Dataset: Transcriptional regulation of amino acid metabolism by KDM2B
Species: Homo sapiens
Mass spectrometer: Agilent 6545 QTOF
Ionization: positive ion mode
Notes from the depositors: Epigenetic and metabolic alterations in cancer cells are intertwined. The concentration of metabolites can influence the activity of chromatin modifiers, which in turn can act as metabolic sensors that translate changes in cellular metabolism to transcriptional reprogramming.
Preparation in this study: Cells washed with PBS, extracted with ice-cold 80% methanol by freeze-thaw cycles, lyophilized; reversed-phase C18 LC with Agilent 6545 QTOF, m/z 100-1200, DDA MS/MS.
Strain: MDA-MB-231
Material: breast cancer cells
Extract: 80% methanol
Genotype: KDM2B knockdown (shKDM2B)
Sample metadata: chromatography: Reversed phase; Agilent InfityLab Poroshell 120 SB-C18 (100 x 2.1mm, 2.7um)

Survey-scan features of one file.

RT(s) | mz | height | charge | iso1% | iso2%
1032 | 127.073 | 1.7e5 | - | - | -
1032 | 962.635 | 1.7e5 | 1 | 67 | -
1032 | 325.235 | 1.6e5 | - | - | -
1032 | 395.399 | 1.6e5 | - | - | -
1032 | 468.352 | 1.3e5 | - | - | -
1032 | 407.269 | 1.1e6 | 1 | 27 | -
1032 | 362.210 | 7.6e5 | - | - | -
1032 | 435.300 | 3.2e5 | - | - | -
1032 | 436.433 | 1.7e5 | - | - | -
1033 | 360.323 | 3.0e5 | - | - | -
1033 | 232.075 | 2.1e5 | - | - | -
1033 | 402.356 | 1.4e5 | - | - | -
1033 | 384.193 | 1.3e5 | - | - | -
1034 | 708.597 | 2.2e5 | - | - | -
1034 | 722.504 | 2.0e5 | 1 | 44 | -
1034 | 600.413 | 1.7e5 | 1 | 47 | -
1034 | 766.530 | 1.4e5 | 1 | 38 | -
1034 | 532.439 | 5.4e5 | - | - | -
1035 | 399.357 | 7.2e5 | 1 | 25 | -
1035 | 247.205 | 1.4e5 | - | - | -
1035 | 275.163 | 1.3e5 | - | - | -
1036 | 127.112 | 4.3e5 | - | - | -
1037 | 422.289 | 7.6e5 | 1 | 27 | -
1037 | 367.132 | 3.6e5 | 1 | 27 | -
1037 | 274.274 | 3.1e5 | - | - | -
1038 | 330.209 | 8.6e5 | - | - | -
1038 | 300.261 | 2.5e5 | - | - | -
1038 | 336.310 | 2.5e5 | - | - | -
1038 | 321.239 | 1.8e5 | - | - | -
1038 | 416.267 | 1.7e5 | - | - | -
1038 | 282.250 | 1.4e5 | - | - | -
1039 | 424.362 | 4.7e5 | - | - | -
1039 | 380.336 | 3.1e5 | - | - | -
1039 | 513.417 | 2.1e5 | - | - | -
1039 | 335.164 | 2.0e5 | - | - | -
1039 | 381.383 | 3.3e5 | 1 | 31 | -
1039 | 496.340 | 2.8e5 | - | - | -
1041 | 468.388 | 6.0e5 | 1 | 27 | -
1041 | 172.988 | 2.0e5 | - | - | -
1041 | 174.988 | 1.4e5 | - | - | -
1042 | 688.521 | 1.2e6 | 1 | 44 | 9
1042 | 512.415 | 7.3e5 | - | - | -
1042 | 290.268 | 5.7e5 | - | - | -
1042 | 272.258 | 4.8e5 | - | - | -
1042 | 295.224 | 3.2e5 | - | - | -
1042 | 733.549 | 2.5e5 | - | - | -
1042 | 398.362 | 1.8e5 | - | - | -
1043 | 181.049 | 6.8e5 | - | - | -
1043 | 556.442 | 1.1e6 | 1 | 35 | 6
1043 | 336.325 | 4.6e5 | - | - | -
1043 | 122.975 | 3.5e5 | - | - | -
1043 | 389.268 | 2.3e5 | - | - | -
1043 | 397.303 | 1.5e5 | 2 | 60 | -
1044 | 255.231 | 1.0e6 | 1 | 16 | -
1044 | 292.284 | 5.9e5 | 1 | 15 | -
1044 | 275.258 | 5.4e5 | 1 | 18 | -
1044 | 300.289 | 2.6e5 | - | - | -
1045 | 413.265 | 2.4e5 | - | - | -
1045 | 776.572 | 2.4e5 | - | - | -
1045 | 454.461 | 1.5e5 | - | - | -
1045 | 463.342 | 1.5e5 | - | - | -
1046 | 732.545 | 5.8e5 | - | - | -
1046 | 279.206 | 3.9e5 | - | - | -
1046 | 319.284 | 1.9e5 | - | - | -
1046 | 287.257 | 1.7e5 | - | - | -
1047 | 116.143 | 9.8e5 | - | - | -
1047 | 269.247 | 6.8e5 | 1 | 15 | -
1047 | 422.289 | 6.7e5 | 1 | 33 | -
1047 | 281.247 | 6.6e5 | - | - | -
1047 | 344.316 | 4.9e5 | - | - | -
1047 | 263.236 | 3.3e5 | - | - | -
1047 | 405.264 | 2.8e5 | 1 | 36 | -
1047 | 440.267 | 2.5e5 | - | - | -
1047 | 321.239 | 2.4e5 | - | - | -
1047 | 460.293 | 1.5e5 | - | - | -
1047 | 295.263 | 1.4e5 | - | - | -
1047 | 289.252 | 1.4e5 | - | - | -
1048 | 380.336 | 5.1e5 | - | - | -
1048 | 417.335 | 1.7e5 | - | - | -
1048 | 302.269 | 3.1e5 | - | - | -
1048 | 286.273 | 2.3e5 | - | - | -
1049 | 424.362 | 5.5e5 | - | - | -
1049 | 348.273 | 2.6e5 | - | - | -
1049 | 265.252 | 2.6e5 | - | - | -
1049 | 323.256 | 1.7e5 | - | - | -
1049 | 301.273 | 1.5e5 | - | - | -
1050 | 336.325 | 1.2e6 | 1 | 22 | -
1050 | 334.294 | 1.9e5 | - | - | -
1050 | 442.444 | 9.7e5 | - | - | -
1050 | 414.299 | 9.1e5 | 1 | 26 | -
1050 | 468.388 | 6.0e5 | 1 | 28 | -
1050 | 534.436 | 4.6e5 | 1 | 35 | 12
1050 | 452.336 | 2.0e5 | - | - | -
1051 | 386.362 | 8.4e5 | - | - | -
1051 | 593.598 | 7.6e5 | 1 | 45 | -
1051 | 389.268 | 5.1e5 | 1 | 33 | -
1051 | 387.364 | 3.9e5 | - | - | -
1051 | 448.350 | 3.8e5 | - | - | -
1051 | 414.412 | 2.3e5 | 1 | 32 | -
1051 | 329.268 | 1.4e5 | - | - | -
1052 | 340.320 | 3.9e5 | - | - | -
1052 | 554.176 | 3.3e5 | 1 | 43 | 27
1052 | 342.336 | 1.4e5 | - | - | -
1053 | 496.339 | 6.9e5 | 1 | 30 | -
1053 | 522.355 | 2.7e5 | - | - | -
1053 | 357.310 | 1.8e5 | - | - | -
1053 | 343.262 | 1.2e6 | 1 | 26 | -
1053 | 371.315 | 8.6e5 | 1 | 22 | -
1053 | 280.263 | 4.1e5 | - | - | -
1053 | 348.310 | 1.3e5 | - | - | -
1054 | 416.372 | 2.7e5 | - | - | -
1054 | 114.066 | 1.9e5 | - | - | -
1054 | 473.457 | 1.7e5 | - | - | -
1055 | 352.320 | 1.3e6 | 1 | 24 | -
1055 | 388.341 | 5.4e5 | - | - | -
1055 | 208.011 | 2.8e5 | - | - | -
1055 | 397.378 | 1.7e5 | - | - | -
1055 | 458.438 | 1.4e5 | - | - | -
1055 | 368.424 | 7.0e5 | 1 | 28 | -
1056 | 315.252 | 3.6e5 | - | - | -
1057 | 123.055 | 3.8e5 | - | - | -
1057 | 334.294 | 3.1e5 | - | - | -
1057 | 317.268 | 2.7e5 | - | - | -
1057 | 323.255 | 1.4e5 | - | - | -
1058 | 314.268 | 3.6e5 | - | - | -
1058 | 284.265 | 2.4e5 | - | - | -
1058 | 301.273 | 1.4e5 | - | - | -
1059 | 316.284 | 8.4e5 | - | - | -
1059 | 344.315 | 3.4e5 | - | - | -
1059 | 298.273 | 1.5e5 | - | - | -
1060 | 313.273 | 8.4e5 | - | - | -
1060 | 272.258 | 5.2e5 | - | - | -
1060 | 255.231 | 5.0e5 | - | - | -
1060 | 441.296 | 4.1e5 | 1 | 31 | -
1060 | 253.252 | 2.0e5 | - | - | -
1060 | 377.229 | 2.0e5 | - | - | -
1060 | 321.239 | 1.8e5 | - | - | -
1060 | 492.404 | 1.3e6 | 1 | 35 | -
1060 | 394.352 | 8.4e5 | - | - | -
1060 | 527.466 | 5.0e5 | 1 | 38 | -
1060 | 571.529 | 4.6e5 | - | - | -
1060 | 520.436 | 2.9e5 | - | - | -
1060 | 522.436 | 2.4e5 | - | - | -
1060 | 548.452 | 2.3e5 | 1 | 33 | -
1060 | 722.527 | 1.4e5 | - | - | -
1060 | 422.324 | 1.4e5 | - | - | -
1061 | 251.046 | 6.2e5 | 1 | 15 | -
1061 | 327.300 | 3.0e5 | - | - | -
1062 | 685.434 | 2.0e5 | - | - | -
1062 | 275.163 | 1.4e5 | - | - | -
1062 | 438.379 | 1.2e6 | - | - | -
1062 | 391.203 | 9.9e5 | 1 | 27 | -
1062 | 436.260 | 3.9e5 | - | - | -
1062 | 408.230 | 1.9e5 | - | - | -
1063 | 736.543 | 1.2e6 | 1 | 53 | 13
1063 | 465.377 | 1.1e6 | 1 | 15 | -
1063 | 764.572 | 6.1e5 | 1 | 52 | 20
1063 | 586.398 | 3.7e5 | - | - | -
1063 | 384.347 | 2.8e5 | - | - | -
1063 | 385.349 | 2.1e5 | - | - | -
1063 | 417.299 | 1.7e5 | - | - | -
1063 | 306.300 | 1.5e5 | - | - | -
1063 | 684.202 | 1.4e5 | - | - | -
1063 | 666.463 | 1.4e5 | - | - | -
1064 | 750.556 | 4.5e5 | 1 | 51 | -
1064 | 300.289 | 4.4e5 | 1 | 21 | -
1064 | 597.457 | 2.7e5 | - | - | -
1065 | 350.326 | 5.1e5 | 1 | 21 | -
1065 | 242.211 | 4.1e5 | - | - | -
1065 | 468.353 | 1.5e5 | - | - | -
1065 | 430.389 | 1.4e5 | - | - | -
1066 | 702.534 | 1.1e6 | 1 | 38 | 9
1066 | 746.560 | 5.1e5 | 1 | 43 | 13
1066 | 790.588 | 2.3e5 | 1 | 41 | -
1066 | 269.258 | 1.9e5 | - | - | -
1066 | 395.355 | 1.9e5 | - | - | -
1066 | 641.482 | 1.6e5 | - | - | -
1066 | 606.468 | 1.4e5 | 2 | 77 | -
1066 | 243.195 | 1.4e5 | - | - | -
1067 | 761.588 | 3.2e5 | - | - | -
1067 | 381.382 | 3.0e5 | 1 | 24 | -
1067 | 528.467 | 2.0e5 | - | - | -
1067 | 587.399 | 1.7e5 | - | - | -
1067 | 377.325 | 1.5e5 | - | - | -
1067 | 439.382 | 3.5e5 | - | - | -
1067 | 508.420 | 3.4e5 | - | - | -
1067 | 470.349 | 1.4e5 | - | - | -
1068 | 309.289 | 6.2e5 | - | - | -
1068 | 200.164 | 5.3e5 | - | - | -
1069 | 251.236 | 4.7e5 | 1 | 17 | -
1069 | 346.294 | 2.7e5 | - | - | -
1069 | 469.462 | 1.8e5 | - | - | -
1069 | 390.312 | 1.8e5 | - | - | -
1069 | 311.294 | 1.4e5 | - | - | -
1069 | 760.583 | 6.4e5 | - | - | -
1069 | 553.429 | 2.3e5 | - | - | -
1070 | 375.310 | 2.9e5 | - | - | -
1070 | 348.273 | 2.9e5 | - | - | -
1070 | 458.438 | 1.4e5 | - | - | -
1071 | 117.091 | 2.2e5 | - | - | -
